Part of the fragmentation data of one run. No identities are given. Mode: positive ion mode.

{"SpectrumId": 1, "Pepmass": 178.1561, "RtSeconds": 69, "ms2": [[158.9170, 100], [157.9702, 19], [159.8563, 11], [147.9906, 3], [166.9604, 3]]}

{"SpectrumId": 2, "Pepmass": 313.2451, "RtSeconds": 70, "ms2": [[257.2309, 100], [294.0640, 69], [109.1261, 64], [294.8859, 39], [295.2014, 34], [110.9748, 32], [293.1141, 32], [186.9591, 29], [250.9705, 28], [253.8611, 25], [190.9928, 24], [294.6862, 22], [258.1198, 22], [308.6947, 21], [239.1731, 19], [277.9592, 18], [296.3712, 16], [297.2565, 16], [310.0251, 16], [268.9786, 16], [211.8968, 15], [187.1905, 15], [171.1263, 15], [296.8893, 14], [252.9654, 14], [281.0215, 13], [265.9281, 13], [220.1902, 13], [277.0493, 12], [191.9593, 12], [242.1075, 12], [237.0322, 12], [180.9523, 11], [179.1223, 11], [286.1325, 11]]}

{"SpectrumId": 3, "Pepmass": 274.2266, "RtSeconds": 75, "ms2": [[242.0026, 100], [243.0198, 11], [256.0370, 11]]}

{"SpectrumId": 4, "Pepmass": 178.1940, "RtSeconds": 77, "ms2": [[158.9000, 100], [159.8817, 22], [160.1254, 14], [160.9254, 7]]}

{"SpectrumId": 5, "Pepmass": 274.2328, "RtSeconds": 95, "ms2": [[242.0301, 100], [256.0143, 11], [242.9993, 10], [257.0179, 3]]}

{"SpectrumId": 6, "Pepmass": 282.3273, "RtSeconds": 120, "ms2": [[265.1729, 100], [247.1655, 84], [263.2115, 58], [205.0832, 48], [248.9966, 38], [149.1412, 31], [264.0458, 27], [163.1210, 24], [245.1650, 23], [191.1011, 23], [137.0664, 23], [248.1590, 21], [221.0184, 20], [266.2010, 20], [123.1071, 15], [107.1477, 14], [111.1378, 14], [151.0601, 14], [177.1121, 12], [209.0813, 11], [170.1064, 11], [230.9662, 10], [150.0856, 10], [180.1324, 9], [142.0961, 9], [157.1533, 8], [165.1005, 8], [169.1286, 8], [197.0967, 8], [194.9801, 8], [153.1952, 8], [206.1234, 7], [109.1284, 7], [196.0791, 7], [212.2184, 7], [152.0785, 7]]}

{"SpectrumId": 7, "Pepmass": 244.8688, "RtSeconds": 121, "ms2": [[226.0630, 100], [120.0730, 68], [217.0013, 53], [189.1751, 19], [131.0388, 12], [226.9275, 12], [225.1517, 12], [172.0601, 9], [227.2745, 9], [230.1342, 8], [163.1156, 7], [215.0391, 7], [227.8964, 6], [223.8616, 6], [117.1153, 6], [177.0218, 5], [148.9594, 5], [164.8967, 5], [234.8655, 5], [200.9900, 4], [178.0530, 4], [222.1154, 4], [113.1150, 3], [197.0524, 3], [118.0825, 3], [225.2314, 3], [134.9587, 3], [181.9284, 3], [198.9800, 3], [121.9615, 3], [147.9273, 3], [229.0252, 3], [183.0844, 3], [224.9005, 2]]}

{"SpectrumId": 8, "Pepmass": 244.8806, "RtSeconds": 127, "ms2": [[226.0050, 100], [217.1355, 98], [119.9896, 94], [199.0032, 17], [197.0914, 14], [130.0532, 12], [226.9580, 11], [133.1156, 9], [212.9644, 9], [172.0531, 8], [151.0478, 7], [201.1444, 7], [128.0446, 7], [189.1457, 6], [214.9943, 6], [157.9905, 6], [197.9592, 6], [175.0746, 6], [186.1748, 6], [124.9593, 6], [206.9607, 5], [226.2390, 5], [185.1521, 5], [228.9590, 5], [127.1154, 5], [111.0840, 4], [161.1160, 4], [225.0276, 4], [145.0525, 4]]}

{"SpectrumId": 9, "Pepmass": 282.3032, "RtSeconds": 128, "ms2": [[265.2130, 100], [247.1672, 72], [263.1961, 45], [149.1045, 28], [266.2045, 26], [205.0198, 22], [264.1229, 20], [248.9892, 18], [245.2010, 18], [135.1369, 15], [165.1753, 13], [121.0998, 13], [137.1420, 13], [221.0551, 12], [177.0348, 12], [248.2383, 11], [163.1385, 11], [109.0736, 9], [239.1295, 9], [151.0772, 8], [153.0622, 8], [107.0697, 6], [125.0546, 6], [111.0735, 6], [180.1698, 6], [264.3154, 6], [258.0274, 5], [128.1132, 5], [227.0217, 5], [181.1408, 5], [255.0480, 5], [245.9569, 5], [198.0927, 5], [161.0212, 5], [250.0552, 5], [202.9905, 4]]}

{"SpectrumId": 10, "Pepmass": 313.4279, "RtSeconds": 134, "ms2": [[109.0946, 100], [295.0750, 42], [293.9266, 31], [294.2196, 30], [257.2403, 28], [296.1089, 27], [238.1741, 24], [311.8370, 23], [151.0842, 22], [278.1155, 20], [225.0843, 17], [118.1154, 17], [281.1469, 16], [123.0781, 16], [236.0636, 15], [237.0542, 15], [121.1156, 14], [277.2291, 14], [111.9694, 13], [307.3069, 13], [276.8965, 13], [248.7718, 12], [117.1157, 12], [203.1473, 12], [289.7093, 11], [197.0530, 11], [111.0842, 10], [296.3354, 10], [103.0642, 10], [266.1348, 10], [274.0532, 10], [179.1776, 10], [124.9908, 9], [290.8978, 9], [167.1158, 9], [310.9316, 9]]}

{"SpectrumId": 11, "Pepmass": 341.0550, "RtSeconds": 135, "ms2": [[322.1830, 100], [282.1583, 64], [321.1949, 48], [317.8657, 36], [312.0947, 35], [299.0588, 33], [323.2058, 32], [323.8751, 31], [181.9904, 28], [247.2094, 28], [320.9117, 26], [281.1669, 26], [326.1713, 26], [288.8282, 22], [168.0531, 21], [325.0809, 20], [229.0843, 20], [324.3214, 20], [226.0843, 19], [280.2839, 19], [137.0221, 19], [267.2760, 19], [218.0844, 19], [248.9335, 18], [304.8656, 18], [312.2667, 18], [329.1778, 18], [301.8617, 18], [269.1154, 18], [267.1079, 17], [131.0218, 17], [295.8657, 16], [130.0840, 16], [324.8131, 16], [121.0529, 15], [299.9362, 15]]}

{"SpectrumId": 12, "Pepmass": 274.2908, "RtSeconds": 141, "ms2": [[242.0145, 100], [243.0362, 16], [256.0153, 14], [257.0181, 9], [227.9796, 6], [241.0511, 3], [255.1113, 3], [129.0681, 3], [229.8317, 3], [254.1689, 2]]}

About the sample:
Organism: Fungi
Instrument: amaZon X
Preparation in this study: Crude extracts of fungal strains in pure culture analysed by UPLC-ESI-MS/MS on an amaZon X ion trap.
Method: UPLC-ESI-MS/MS, amaZon X
Setting: root endosphere isolate
Material: crude extract of pure fungal culture
Title: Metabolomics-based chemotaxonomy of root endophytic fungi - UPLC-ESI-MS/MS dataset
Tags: Endophytes, Fungi
